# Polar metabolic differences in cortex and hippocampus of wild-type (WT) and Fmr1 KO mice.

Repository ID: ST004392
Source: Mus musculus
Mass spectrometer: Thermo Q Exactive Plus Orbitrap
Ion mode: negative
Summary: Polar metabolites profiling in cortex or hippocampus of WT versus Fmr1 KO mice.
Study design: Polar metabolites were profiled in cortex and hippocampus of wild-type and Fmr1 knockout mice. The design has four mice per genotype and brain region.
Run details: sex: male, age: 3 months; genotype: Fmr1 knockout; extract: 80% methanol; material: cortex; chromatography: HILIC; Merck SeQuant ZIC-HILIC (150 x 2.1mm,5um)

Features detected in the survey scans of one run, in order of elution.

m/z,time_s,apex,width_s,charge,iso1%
105.045,468,4.9e4,13,-,-
372.012,468,4.9e4,10,-,-
133.051,468,4.6e4,10,-,-
420.082,468,2.3e5,10,1,14
366.057,468,9.0e4,9,1,11
599.195,468,5.5e4,13,-,-
498.164,469,3.2e5,13,1,20
565.202,469,1.5e5,10,-,-
132.867,469,1.3e5,29,-,-
191.067,469,4.9e4,20,-,-
136.891,469,4.7e4,11,-,-
210.931,469,3.9e4,12,-,-
173.117,469,3.4e4,14,-,-
344.076,469,3.4e4,10,-,-
311.107,469,3.1e4,13,-,-
332.057,470,1.2e5,20,-,-
271.949,470,3.2e4,13,-,-
164.835,471,1.7e5,17,-,-
498.111,471,1.3e5,13,-,-
201.801,471,1.2e5,19,-,-
288.120,471,1.0e5,22,-,-
497.168,471,9.2e4,11,-,-
412.073,471,8.4e4,10,-,-
98.060,471,7.4e4,16,-,-
220.082,471,7.3e4,13,-,-
261.055,471,6.0e4,14,-,-
100.011,471,5.2e4,23,-,-
100.039,471,4.4e4,26,-,-
260.998,471,4.2e4,8,-,-
126.055,471,4.0e4,23,-,-
94.924,471,3.2e4,6,-,-
245.078,471,9.1e4,13,-,-
501.130,471,4.6e4,10,-,-
80.915,472,3.3e5,9,-,-
170.045,472,2.8e5,16,-,-
121.028,472,2.6e5,11,-,-
119.034,472,1.3e5,17,-,-
157.036,472,1.0e5,23,-,-
429.142,472,1.0e5,11,-,-
555.173,472,6.0e4,10,-,-
193.815,472,5.5e4,17,-,-
92.927,472,5.1e4,9,-,-
556.169,473,2.2e5,12,1,22
625.191,473,2.2e5,10,1,27
624.195,473,6.1e4,11,-,-
677.145,473,5.5e4,10,-,-
637.152,473,3.8e4,10,-,-
71.012,474,2.1e5,59,-,-
112.987,474,2.0e5,38,-,-
500.126,474,1.8e5,13,-,-
229.997,474,1.4e5,21,-,-
253.131,474,1.2e5,14,-,-
239.077,474,1.1e5,27,-,-
130.040,474,6.1e4,6,-,-
118.040,474,5.5e4,10,-,-
308.113,474,5.5e4,9,-,-
248.071,474,5.1e4,15,-,-
406.011,474,4.2e4,6,-,-
269.962,474,3.6e4,4,-,-
96.008,474,3.4e4,13,-,-
566.205,474,3.1e4,14,-,-
388.025,474,2.5e5,10,1,12
356.059,474,2.1e5,21,1,13
321.002,474,1.3e5,13,-,-
383.551,474,6.5e4,9,-,-
281.081,474,5.1e4,13,-,-
518.137,474,4.6e4,13,-,-
494.119,474,4.2e4,12,-,-
663.148,474,3.7e4,7,-,-
78.918,475,3.3e5,19,-,-
85.028,475,2.8e5,51,-,-
132.056,475,1.8e5,14,-,-
319.004,475,1.2e5,11,-,-
134.894,475,1.2e5,17,-,-
121.051,475,6.7e4,6,-,-
134.035,475,5.1e4,6,-,-
127.075,475,4.8e4,156,-,-
450.030,475,3.6e4,17,-,-
135.044,475,3.6e4,19,-,-
679.108,475,3.3e4,9,-,-
74.023,477,1.6e5,40,-,-
346.126,477,8.4e4,8,-,-
255.032,477,7.6e4,17,-,-
715.102,477,6.0e4,24,-,-
77.014,477,4.9e4,6,-,-
153.091,477,4.4e4,150,-,-
227.015,477,3.8e4,25,-,-
271.960,477,3.5e4,8,-,-
228.064,477,3.2e4,3,-,-
538.084,477,1.4e5,10,-,-
439.090,477,6.4e4,17,-,-
610.133,477,3.8e4,7,-,-
96.968,478,2.5e5,4,-,-
319.100,478,2.0e5,20,1,19
368.037,478,2.0e5,17,1,13
586.141,478,1.3e5,9,1,23
256.050,478,9.3e4,28,-,-
487.148,478,8.4e4,14,-,-
346.117,478,7.0e4,4,-,-
103.039,478,5.7e4,20,-,-
768.112,478,5.6e4,26,-,-
753.087,478,3.3e4,6,-,-
384.012,478,3.2e4,16,-,-
263.071,478,3.0e5,21,-,-
254.698,478,2.3e5,27,-,-
536.068,478,1.5e5,11,-,-
698.080,478,7.4e4,13,-,-
502.011,478,4.7e4,25,-,-
77.014,479,9.9e4,4,-,-
230.019,479,6.9e4,11,-,-
213.017,479,6.3e4,16,-,-
167.011,479,5.6e4,17,-,-
138.979,479,4.8e4,6,-,-
254.933,479,3.7e4,13,-,-
227.051,479,3.2e4,11,-,-
404.015,480,1.3e5,16,-,-
576.031,480,9.3e4,11,-,-
346.266,480,7.9e4,9,-,-
345.841,480,4.1e4,10,-,-
346.109,480,3.5e4,12,-,-
294.070,481,2.8e5,15,1,9
211.001,481,2.6e5,24,-,-
277.051,481,1.6e5,25,-,-
232.082,481,7.3e4,21,-,-
188.020,481,6.5e4,20,-,-
950.223,481,5.3e4,16,-,-
107.049,481,4.6e4,9,-,-
346.103,481,4.1e4,7,-,-
252.935,481,3.9e4,11,-,-
539.086,481,3.3e4,9,-,-
346.015,481,7.9e4,18,-,-
226.048,482,3.1e5,20,-,-
152.995,482,2.2e5,24,-,-
86.514,482,1.4e5,26,-,-
125.000,482,1.1e5,17,-,-
428.110,482,7.3e4,13,-,-
293.076,482,6.4e4,15,-,-
315.023,482,5.5e4,26,-,-
89.020,482,5.5e4,13,-,-
73.568,482,5.3e4,10,-,-
317.112,482,4.6e4,17,-,-
89.026,482,3.9e4,6,-,-
443.121,482,4.1e4,11,-,-
578.029,482,3.9e4,11,-,-
411.166,482,3.4e4,10,-,-
107.035,484,3.0e5,4,-,-
166.038,484,2.5e5,11,-,-
96.968,484,2.4e5,9,-,-
695.124,484,1.9e5,20,1,22
542.059,484,1.4e5,29,1,20
130.040,484,9.9e4,4,-,-
121.051,484,9.7e4,4,-,-
148.051,484,9.6e4,4,-,-
345.845,484,9.3e4,12,-,-
83.024,484,9.2e4,9,-,-
136.051,484,9.1e4,6,-,-
297.108,484,6.3e4,10,-,-
81.045,484,4.9e4,14,-,-
137.035,484,4.8e4,10,-,-
554.212,484,4.7e4,10,-,-
162.066,484,4.6e4,4,-,-
334.323,484,3.5e4,7,-,-
130.013,484,3.5e4,6,-,-
239.067,484,3.7e4,16,-,-
168.035,485,8.4e4,10,-,-
198.025,485,8.1e4,24,-,-
185.154,485,6.2e4,171,-,-
919.207,485,5.4e4,13,-,-
865.300,485,4.6e4,13,-,-
185.117,485,4.4e4,106,-,-
408.012,485,4.0e4,28,-,-
406.023,485,1.5e5,22,-,-
559.248,485,4.2e4,9,-,-
644.269,485,3.8e4,13,-,-
228.009,486,1.9e5,29,-,-
346.028,486,1.7e5,26,-,-
88.030,486,1.2e5,16,-,-
78.957,486,1.2e5,23,-,-
346.021,486,1.1e5,13,-,-
346.097,486,7.1e4,19,-,-
229.000,486,6.2e4,10,-,-
241.072,486,5.3e4,20,-,-
168.042,486,5.1e4,20,-,-
349.063,487,1.0e5,26,-,-
152.043,488,3.1e5,20,-,-
130.050,488,2.5e5,11,-,-
88.044,488,1.3e5,9,-,-
284.089,488,9.4e4,23,-,-
346.262,488,8.0e4,10,-,-
346.103,488,7.1e4,4,-,-
145.002,488,6.2e4,11,-,-
924.243,488,5.5e4,10,-,-
362.102,488,5.3e4,19,-,-
159.102,488,5.0e4,13,-,-
103.058,488,4.3e4,10,-,-
346.003,488,3.9e4,9,-,-
97.149,488,3.4e4,13,-,-
346.091,488,9.4e4,20,-,-
518.235,488,5.4e4,10,-,-
264.074,488,3.8e4,20,-,-
794.176,489,2.4e5,18,1,28
649.304,489,7.4e4,10,-,-
73.568,489,5.3e4,11,-,-
430.148,489,4.5e4,10,-,-
238.128,489,3.5e4,17,-,-
220.146,489,3.3e4,3,-,-
191.067,489,3.2e4,6,-,-
414.171,490,5.9e4,11,-,-
559.068,490,3.7e4,6,-,-
299.079,490,3.3e4,6,-,-
499.108,491,2.7e5,15,1,18
97.027,491,2.0e5,13,-,-
171.066,491,1.2e5,6,-,-
115.039,491,7.7e4,50,-,-
186.019,491,7.3e4,18,-,-
170.041,491,5.3e4,17,-,-
111.019,491,5.0e4,9,-,-
318.077,491,4.6e4,22,-,-
137.060,491,4.2e4,7,-,-
135.044,491,4.0e4,7,-,-
96.019,491,4.0e4,6,-,-
186.114,491,3.4e4,6,-,-
392.202,491,1.7e5,10,-,-
299.088,491,9.3e4,9,-,-
467.056,491,4.4e4,30,-,-
477.126,492,3.3e5,15,1,19
121.040,492,3.2e5,108,-,-
116.071,492,2.5e5,18,-,-
131.058,492,2.2e5,14,-,-
190.035,492,1.9e5,122,-,-
425.036,492,9.8e4,23,-,-
132.065,492,8.8e4,13,-,-
739.266,492,6.8e4,13,-,-
358.416,492,4.9e4,13,-,-
148.032,492,3.9e4,7,-,-
166.065,492,3.4e4,13,-,-
608.195,492,3.3e5,15,1,20
231.098,492,3.3e5,18,1,9
654.341,492,1.0e5,10,1,34
523.271,492,9.7e4,9,-,-
341.150,492,7.6e4,17,-,-
206.030,494,2.7e5,82,-,-
144.001,494,2.0e5,21,-,-
124.987,494,1.8e5,18,-,-
147.066,494,1.6e5,6,-,-
558.065,494,1.5e5,13,-,-
130.066,494,1.2e5,9,-,-
215.115,494,1.2e5,14,-,-
304.079,494,1.0e5,11,-,-
145.078,494,5.0e4,6,-,-
259.057,494,4.5e4,14,-,-
283.101,494,3.4e4,14,-,-
302.100,494,3.2e5,23,1,15
378.105,494,1.1e5,13,-,-
346.124,494,8.4e4,3,-,-
345.994,494,7.0e4,3,-,-
515.082,494,3.9e4,17,-,-
669.341,494,3.6e4,6,-,-
145.054,495,2.5e5,13,-,-
196.054,495,2.0e5,26,-,-
402.165,495,1.9e5,12,1,19
113.054,495,1.8e5,24,-,-
88.048,495,1.0e5,10,-,-
276.131,495,9.2e4,7,-,-
336.106,495,7.9e4,10,-,-
192.990,495,7.5e4,10,-,-
299.100,495,5.6e4,11,-,-
141.091,495,5.3e4,26,-,-
209.030,495,4.9e4,7,-,-
314.088,495,4.6e4,11,-,-
107.049,495,4.4e4,7,-,-
385.146,495,4.2e4,7,-,-
153.091,495,4.2e4,16,-,-
299.117,495,3.4e4,10,-,-
450.030,495,3.4e4,8,-,-
257.078,495,3.0e5,8,1,15
345.849,495,6.4e4,6,-,-
407.201,495,3.9e4,8,-,-
88.042,496,2.8e5,13,-,-
139.983,496,2.3e5,11,-,-
337.090,496,2.2e5,9,-,-
84.044,496,1.2e5,13,-,-
88.012,496,1.1e5,6,-,-
187.108,496,8.4e4,16,-,-
346.021,496,7.5e4,7,-,-
113.048,496,5.9e4,14,-,-
285.073,496,5.2e4,11,-,-
220.178,496,3.8e4,7,-,-
100.039,496,3.2e4,6,-,-
298.113,497,3.0e5,9,-,-
313.113,497,8.9e4,10,-,-
648.286,497,3.1e4,6,-,-
88.043,498,2.3e5,8,-,-
125.034,498,2.3e5,16,-,-
275.089,498,1.0e5,14,-,-
364.091,498,9.7e4,16,-,-
334.053,498,6.9e4,11,-,-
115.039,498,6.1e4,10,-,-
255.077,498,6.0e4,7,-,-
125.017,498,4.8e4,14,-,-
335.046,498,4.6e4,9,-,-
236.105,498,3.4e4,10,-,-
386.147,498,3.4e4,6,-,-
333.059,498,3.2e4,5,-,-
493.053,498,1.3e5,10,-,-
101.071,499,2.7e5,17,-,-
78.956,499,1.4e5,6,-,-
302.055,499,9.7e4,13,-,-
249.055,499,7.7e4,9,-,-
88.066,499,6.4e4,6,-,-
86.023,499,5.9e4,14,-,-
175.115,499,4.4e4,16,-,-
233.191,499,3.6e4,21,-,-
299.025,499,3.2e4,13,-,-
277.059,499,1.6e5,8,-,-
372.053,499,7.1e4,14,-,-
243.062,499,5.6e4,17,-,-
507.150,499,3.5e4,10,-,-
124.020,501,2.5e5,6,-,-
165.018,501,1.2e5,18,-,-
294.029,501,1.2e5,11,-,-
653.140,501,9.7e4,9,1,29
281.045,501,8.2e4,13,-,-
366.139,501,6.1e4,18,-,-
91.039,501,6.0e4,21,-,-
285.022,501,5.9e4,4,-,-
110.999,501,5.1e4,4,-,-
514.108,501,5.0e4,10,1,45
321.083,501,4.5e4,7,-,-
433.113,501,4.3e4,7,-,-
321.130,501,4.3e4,12,-,-
494.057,501,3.6e4,6,-,-
353.073,501,3.2e4,3,-,-
466.123,501,3.1e4,3,-,-
316.035,501,3.0e5,8,-,-
381.110,501,1.1e5,15,-,-
636.176,501,8.1e4,7,-,-
380.092,501,6.0e4,8,-,-
167.043,502,3.4e5,11,-,-
123.962,502,3.1e5,4,-,-
99.044,502,2.0e5,20,-,-
298.024,502,1.4e5,7,-,-
98.023,502,1.3e5,31,-,-
87.044,502,1.3e5,80,-,-
156.066,502,1.2e5,10,-,-
247.039,502,1.2e5,14,-,-
182.045,502,1.2e5,14,-,-
596.086,502,1.0e5,11,1,20
511.161,502,1.0e5,6,-,-
204.051,502,9.9e4,6,-,-
490.151,502,9.5e4,18,-,-
427.114,502,7.8e4,7,-,-
183.040,502,6.9e4,16,-,-
313.072,502,5.6e4,6,-,-
189.053,502,5.3e4,7,-,-
116.034,502,4.9e4,6,-,-
327.309,502,3.1e4,13,-,-
522.088,502,2.6e5,7,1,21
423.096,502,6.3e4,7,-,-
365.135,503,2.8e5,18,-,-
253.002,503,2.2e5,11,-,-
292.059,503,2.1e5,10,1,16
505.107,503,2.0e5,8,-,-
189.003,503,1.6e5,14,-,-
108.011,503,1.3e5,16,-,-
150.022,503,1.1e5,13,-,-
234.991,503,1.1e5,31,-,-
665.069,503,5.7e4,13,1,28
314.019,503,5.1e4,6,-,-
292.046,503,4.6e4,6,-,-
312.937,503,4.5e4,8,-,-
417.061,503,3.3e4,10,-,-
507.102,503,3.2e4,7,-,-
632.117,504,4.1e4,10,-,-
162.048,505,1.3e5,13,-,-
721.101,505,1.2e5,8,-,-
367.052,505,1.1e5,10,-,-
270.077,505,9.0e4,6,-,-
102.018,505,8.3e4,21,-,-
371.083,505,6.8e4,7,-,-
97.149,505,6.3e4,16,-,-
470.061,505,6.3e4,4,-,-
356.976,505,4.4e4,6,-,-
253.056,505,3.7e4,3,-,-
631.123,505,3.6e4,7,-,-
225.904,505,3.3e4,7,-,-
238.109,505,3.3e4,4,-,-
143.107,506,3.0e5,272,-,-
375.038,506,2.6e5,20,-,-
163.999,506,1.5e5,18,-,-
113.034,506,1.4e5,17,-,-
788.121,506,1.2e5,8,-,-
365.036,506,9.4e4,10,-,-
374.054,506,7.5e4,6,-,-
357.027,506,7.3e4,9,-,-
220.146,506,4.5e4,4,-,-
506.109,506,3.7e4,10,-,-
543.061,506,3.5e4,6,-,-
537.006,506,3.4e4,6,-,-
630.121,508,2.1e5,11,-,-
